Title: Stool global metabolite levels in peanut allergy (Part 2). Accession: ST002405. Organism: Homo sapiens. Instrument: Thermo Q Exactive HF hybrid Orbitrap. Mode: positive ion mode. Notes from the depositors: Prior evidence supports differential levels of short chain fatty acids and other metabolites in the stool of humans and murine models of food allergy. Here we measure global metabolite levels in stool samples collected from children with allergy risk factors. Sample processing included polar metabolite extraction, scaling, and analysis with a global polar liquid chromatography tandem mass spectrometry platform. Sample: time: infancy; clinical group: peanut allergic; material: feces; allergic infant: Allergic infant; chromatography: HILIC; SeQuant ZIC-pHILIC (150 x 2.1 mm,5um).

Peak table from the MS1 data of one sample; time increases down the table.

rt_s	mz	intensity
246	135.102	3.3e5
246	95.061	2.8e5
246	200.141	2.6e5
246	624.887	2.4e5
246	276.133	2.2e5
246	303.176	2.1e5
246	231.135	2.0e5
246	636.394	1.9e5
247	151.097	9.2e5
247	804.490	8.4e5
247	782.978	7.7e5
247	528.333	6.3e5
247	391.209	6.2e5
247	199.093	5.6e5
247	100.112	5.5e5
247	506.276	5.1e5
247	217.155	4.4e5
247	606.874	4.1e5
247	130.050	3.7e5
247	122.058	3.3e5
247	528.661	3.3e5
247	275.048	3.3e5
247	192.069	2.8e5
247	543.343	2.6e5
247	352.138	2.6e5
247	298.175	2.4e5
247	130.086	2.0e5
247	74.097	1.9e5
247	613.878	1.5e5
249	101.073	9.7e5
249	542.673	8.8e5
249	200.142	3.9e5
249	616.378	3.8e5
249	645.063	3.6e5
249	213.092	3.2e5
249	191.053	3.2e5
249	469.293	3.0e5
249	193.097	2.4e5
249	354.285	2.4e5
249	163.133	2.3e5
249	441.302	2.1e5
249	573.022	2.1e5
251	827.005	5.5e5
251	199.196	4.8e5
251	99.857	2.5e5
251	110.060	2.3e5
251	266.149	2.2e5
251	276.131	2.2e5
251	680.167	1.9e5
251	107.888	1.4e5
252	132.102	3.3e5
252	151.033	1.9e5
252	100.296	1.9e5
252	86.366	1.7e5
252	77.946	1.6e5
252	70.699	1.5e5
252	536.663	1.5e5
254	100.096	4.8e5
254	130.087	3.1e5
254	540.327	2.9e5
254	275.050	2.8e5
254	587.364	2.4e5
254	200.091	2.2e5
254	164.093	2.0e5
254	680.420	1.9e5
256	628.386	6.7e5
256	100.112	4.5e5
256	95.061	3.7e5
256	206.085	2.1e5
256	352.140	2.0e5
256	689.090	2.0e5
256	805.990	1.7e5
257	298.096	5.2e5
257	426.194	4.4e5
257	183.113	4.3e5
257	513.657	3.8e5
257	584.359	3.5e5
257	243.135	3.5e5
257	300.335	3.4e5
257	188.129	3.1e5
257	717.942	2.2e5
257	476.262	2.0e5
257	289.119	1.8e5
257	364.186	1.5e5
257	783.145	1.4e5
259	287.099	7.8e5
259	206.139	2.6e5
259	323.123	2.0e5
259	134.081	1.8e5
259	298.177	1.7e5
260	99.839	3.7e5
260	238.072	2.5e5
260	100.315	2.1e5
262	527.664	8.3e5
262	298.098	5.6e5
262	672.913	4.1e5
262	849.016	2.6e5
262	358.209	2.5e5
262	272.112	2.4e5
262	230.149	1.8e5
262	314.101	1.6e5
262	339.165	1.6e5
262	534.289	1.6e5
264	513.323	3.7e5
264	130.087	3.5e5
264	587.036	2.1e5
264	206.085	1.9e5
265	615.713	3.4e5
265	238.070	3.2e5
265	86.061	3.0e5
265	272.163	1.9e5
265	490.278	1.8e5
265	134.082	1.7e5
265	171.077	1.6e5
265	188.140	1.5e5
267	542.673	3.5e5
267	506.281	2.9e5
267	236.116	2.1e5
267	272.114	2.0e5
267	259.166	1.9e5
267	230.102	1.8e5
267	255.133	1.7e5
267	323.125	1.7e5
267	215.139	1.7e5
267	105.034	1.7e5
267	272.165	1.6e5
269	217.155	3.1e5
269	783.483	2.1e5
269	505.297	1.8e5
269	276.145	1.7e5
270	238.072	2.9e5
270	425.241	1.6e5
272	180.066	9.8e5
272	118.087	8.4e5
272	306.117	7.2e5
272	306.119	6.9e5
272	191.045	6.0e5
272	192.069	5.7e5
272	200.092	3.1e5
272	159.113	2.9e5
272	213.124	2.8e5
272	259.164	2.4e5
272	534.295	1.4e5
272	152.071	1.4e5
273	287.101	8.0e5
273	278.123	7.8e5
273	244.097	5.8e5
273	90.092	4.9e5
273	88.076	4.8e5
273	170.082	4.0e5
273	135.102	3.9e5
273	528.333	2.5e5
273	557.681	2.5e5
275	236.117	7.9e5
275	235.056	4.9e5
275	130.050	4.4e5
275	260.114	1.8e5
275	441.306	1.5e5
276	171.113	3.7e5
276	650.399	3.1e5
276	192.124	1.8e5
276	314.104	1.4e5
278	243.098	6.5e5
278	191.053	4.0e5
278	761.467	1.7e5
279	144.982	9.8e5
279	716.941	4.2e5
279	256.145	3.7e5
279	146.981	3.5e5
279	260.093	1.8e5
279	267.123	1.7e5
279	717.443	1.7e5
279	217.156	1.5e5
279	250.128	1.4e5
279	248.110	1.4e5
280	383.151	6.9e5
280	213.099	5.9e5
280	738.451	4.1e5
280	240.134	2.6e5
280	645.065	1.9e5
282	318.171	6.3e5
282	489.297	2.8e5
282	483.638	2.3e5
282	420.188	2.2e5
282	628.386	2.0e5
282	91.055	1.7e5
282	468.960	1.6e5
282	216.066	1.6e5
283	513.299	7.4e5
283	235.185	6.6e5
283	90.056	5.3e5
283	230.103	2.9e5
283	420.184	2.8e5
283	543.008	2.7e5
283	260.112	2.6e5
283	217.118	2.1e5
283	234.264	1.9e5
283	152.128	1.8e5
283	230.090	1.8e5
283	277.139	1.7e5
283	218.102	1.6e5
283	191.070	1.5e5
284	204.123	1.1e6
284	442.318	7.5e5
284	130.050	3.6e5
284	314.182	2.8e5
284	193.097	2.6e5
284	128.071	1.9e5
284	499.233	1.9e5
284	378.198	1.8e5
284	110.071	1.8e5
284	211.108	1.7e5
284	305.181	1.6e5
284	197.092	1.5e5
284	300.155	1.4e5
286	442.315	8.2e5
286	383.154	6.5e5
286	318.168	5.4e5
286	90.092	5.4e5
286	672.413	3.6e5
286	246.133	2.9e5
286	136.087	2.7e5
286	82.053	2.3e5
286	499.228	2.2e5
286	298.175	1.9e5
286	226.058	1.8e5
286	242.150	1.7e5
286	587.298	1.4e5
287	513.301	7.2e5
287	210.113	6.9e5
287	426.194	3.9e5
287	716.437	3.5e5
287	314.180	3.2e5
287	514.300	2.8e5
287	489.302	2.3e5
287	247.129	2.2e5
287	650.901	2.2e5
287	202.163	2.1e5
287	276.143	1.6e5
287	466.195	1.4e5
289	112.087	1.1e6
289	199.108	1.1e6
289	229.086	1.0e6
289	254.102	5.6e5
289	97.040	4.7e5
289	135.102	4.0e5
289	120.066	3.8e5
289	210.095	3.5e5
289	527.998	3.2e5
289	571.690	2.9e5
289	435.255	2.6e5
289	193.098	2.5e5
289	227.115	2.5e5
289	181.097	2.4e5
289	257.101	2.3e5
289	248.112	1.9e5
289	287.161	1.8e5
289	84.045	1.5e5
289	164.071	1.5e5
289	235.249	1.4e5
290	176.092	1.1e6
290	154.063	8.7e5
290	460.229	2.3e5
290	615.717	2.3e5
290	587.034	2.2e5
290	257.154	1.9e5
290	102.055	1.4e5
292	278.124	5.1e5
292	512.285	3.7e5
292	224.092	2.2e5
292	240.135	1.9e5
292	513.657	1.7e5
292	167.093	1.7e5
292	326.206	1.5e5
293	190.071	5.9e5
293	254.103	5.9e5
293	247.108	5.7e5
293	542.340	4.4e5
293	694.425	4.1e5
293	200.092	2.8e5
293	870.531	2.3e5
293	224.128	1.9e5
293	142.087	1.6e5
293	231.134	1.5e5
293	202.108	1.5e5
295	226.181	2.7e5
295	225.124	2.6e5
295	498.647	2.4e5
296	154.132	8.7e5
296	226.179	2.3e5
296	601.042	1.9e5
296	630.390	1.6e5
296	194.118	1.5e5
298	277.127	7.7e5
298	377.193	7.6e5
298	148.097	3.6e5
298	136.087	3.3e5
298	90.056	2.8e5
298	228.134	2.0e5
298	443.317	2.0e5
298	222.080	1.7e5
298	243.087	1.6e5
298	153.644	1.5e5
299	377.190	7.3e5
299	264.126	3.7e5
301	292.173	5.6e5
301	274.127	2.9e5
301	170.093	2.5e5
301	586.700	2.5e5
301	274.138	2.2e5
301	120.066	2.1e5
301	616.051	1.9e5
302	177.066	8.9e5
302	172.097	8.6e5
302	161.092	7.1e5
302	254.103	6.9e5
302	116.071	5.7e5
302	351.165	3.1e5
302	128.071	2.9e5
302	487.282	2.8e5
302	225.124	2.7e5
302	187.083	2.2e5
302	227.116	2.0e5
302	694.927	1.9e5
302	476.259	1.8e5
302	198.077	1.7e5
302	130.087	1.5e5
303	156.066	9.8e5
303	154.132	5.1e5
303	282.134	4.5e5
303	351.168	3.1e5
303	263.102	2.6e5
303	205.090	2.1e5
303	152.129	2.1e5
303	118.087	1.9e5
303	145.098	1.8e5
303	443.322	1.8e5
303	256.141	1.8e5
303	168.077	1.7e5
303	378.197	1.5e5
303	231.134	1.5e5
305	292.138	8.1e5
305	126.055	4.8e5
305	238.108	3.5e5
305	274.130	3.1e5
305	487.287	2.1e5
305	297.093	1.6e5
306	126.056	3.5e5
308	218.093	1.1e6
308	239.122	7.2e5
308	274.141	2.3e5
308	292.677	1.9e5
308	102.092	1.7e5
308	166.087	1.6e5
308	432.200	1.5e5
309	474.242	5.5e5
309	146.082	5.4e5
309	282.135	4.1e5
309	132.102	2.0e5
309	228.135	2.0e5
309	542.674	2.0e5
309	287.124	1.8e5
309	297.096	1.7e5
309	247.109	1.7e5
311	292.140	8.2e5
311	116.071	8.0e5
311	506.281	4.6e5
311	257.102	1.5e5
312	245.150	1.1e6
312	236.092	8.5e5
312	195.113	7.4e5
312	292.174	7.1e5
312	185.092	3.5e5
312	252.086	2.9e5
312	124.014	2.5e5
312	270.156	2.3e5
312	263.104	2.3e5
312	246.135	2.2e5
312	206.093	2.1e5
312	278.130	1.7e5
312	273.145	1.5e5
312	281.181	1.5e5
312	271.080	1.5e5
314	506.276	4.9e5
314	150.078	4.7e5
314	202.181	4.4e5
314	124.064	3.5e5
314	255.218	2.3e5
314	463.287	1.6e5
314	278.132	1.6e5
315	264.127	4.3e5
315	557.349	2.2e5
315	252.088	2.1e5
315	256.117	1.8e5
315	226.071	1.7e5
317	298.130	1.7e5
317	139.051	1.6e5
318	292.175	5.3e5
318	241.117	2.3e5
318	212.049	2.0e5
